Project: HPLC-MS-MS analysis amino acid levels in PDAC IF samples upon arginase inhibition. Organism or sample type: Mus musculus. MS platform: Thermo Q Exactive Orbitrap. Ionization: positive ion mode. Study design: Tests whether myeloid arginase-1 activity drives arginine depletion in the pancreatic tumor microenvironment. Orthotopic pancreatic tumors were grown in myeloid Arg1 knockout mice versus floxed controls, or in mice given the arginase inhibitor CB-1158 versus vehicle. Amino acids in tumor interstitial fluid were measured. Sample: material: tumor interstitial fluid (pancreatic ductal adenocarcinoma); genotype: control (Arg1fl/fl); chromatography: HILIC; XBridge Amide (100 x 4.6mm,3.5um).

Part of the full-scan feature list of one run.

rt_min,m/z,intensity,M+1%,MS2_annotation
9.12,208.972,9.2e5,-,
9.12,240.999,8.5e5,-,
9.15,296.065,3.8e6,10,
9.15,355.008,9.1e5,-,
9.17,136.940,1.4e8,-,
9.17,79.990,1.3e7,-,
9.17,176.875,1.0e7,1,
9.17,331.044,1.9e6,11,
9.17,479.055,9.1e5,23,
9.20,94.930,4.7e6,-,
9.20,166.951,3.6e6,3,
9.20,112.896,3.2e6,-,
9.20,369.000,1.3e6,10,
9.20,372.828,9.0e5,6,
9.22,332.894,3.1e7,6,
9.22,430.870,6.5e6,9,
9.22,290.883,1.9e6,-,
9.22,212.842,1.6e6,-,
9.22,318.878,1.1e6,-,
9.22,174.886,1.0e6,-,
9.22,220.901,9.5e5,-,
9.24,136.940,1.6e8,2,
9.24,234.917,6.6e7,4,
9.24,132.102,3.4e6,-,C6H14NO2+
9.24,122.924,1.4e6,-,
9.24,114.893,9.6e5,-,
9.24,238.913,9.5e5,-,
9.24,140.936,8.3e5,-,
9.27,79.990,1.8e7,2,
9.27,414.896,1.1e7,9,
9.27,64.016,6.9e6,-,
9.27,274.909,2.0e6,-,
9.29,316.920,3.5e7,6,
9.29,160.901,4.5e6,-,
9.29,496.900,3.3e6,10,
9.29,340.881,1.1e6,-,
9.29,302.904,8.8e5,-,
9.32,218.943,6.9e7,4,
9.32,398.922,1.5e7,8,
9.32,480.926,8.1e6,10,
9.32,258.935,1.7e6,-,
9.32,78.956,1.4e6,-,
9.34,104.992,6.6e7,2,
9.34,300.946,5.1e7,6,
9.34,120.966,5.0e7,2,
9.34,382.949,2.4e7,8,
9.34,144.927,3.1e6,-,
9.34,161.993,1.7e6,-,
9.34,150.977,1.7e6,-,
9.34,324.907,1.6e6,-,
9.34,286.930,1.3e6,7,
9.34,180.987,8.3e5,-,
9.36,464.952,1.3e7,9,
9.36,242.961,2.1e6,5,
9.39,202.969,8.2e7,4,
9.39,308.933,1.6e6,-,
9.39,390.936,8.3e5,10,
9.41,284.972,1.0e8,6,
9.41,366.975,4.4e7,9,
9.41,448.978,2.5e7,11,
9.41,270.956,2.4e6,6,
9.41,104.988,1.2e6,-,
9.41,260.928,9.2e5,-,
9.41,352.959,9.1e5,-,
9.46,64.016,6.6e7,-,
9.53,269.013,1.9e6,-,
9.55,82.026,1.1e6,-,
9.57,186.995,3.2e8,4,
9.57,268.998,3.2e8,7,
9.57,104.992,2.3e8,2,
9.57,351.001,1.3e8,9,
9.57,433.004,8.2e7,11,
9.57,254.983,5.9e6,6,
9.57,135.003,4.1e6,-,
9.57,336.985,2.1e6,9,
9.57,172.980,2.0e6,-,
9.57,147.022,1.9e6,-,
9.57,299.008,1.6e6,13,
9.57,106.045,1.5e6,-,
9.57,90.977,1.4e6,-,
9.57,217.006,1.1e6,-,
9.57,326.956,1.0e6,-,
9.60,228.022,4.4e6,8,
9.60,244.954,2.1e6,-,
9.60,418.988,1.6e6,-,
9.62,186.984,9.5e5,-,
9.64,64.016,6.6e7,3,
9.64,105.995,4.9e6,-,
9.64,187.004,2.1e6,-,
9.67,104.996,1.5e6,-,
9.69,64.016,6.1e7,-,
9.83,64.016,6.3e7,-,
9.83,146.019,4.4e7,-,
9.83,165.013,3.1e6,-,
9.85,104.992,2.2e8,-,
9.85,105.042,3.0e7,-,
9.88,64.016,6.9e7,-,
9.92,186.992,5.1e6,2,
9.95,186.987,2.3e6,-,
9.99,64.016,5.8e7,-,
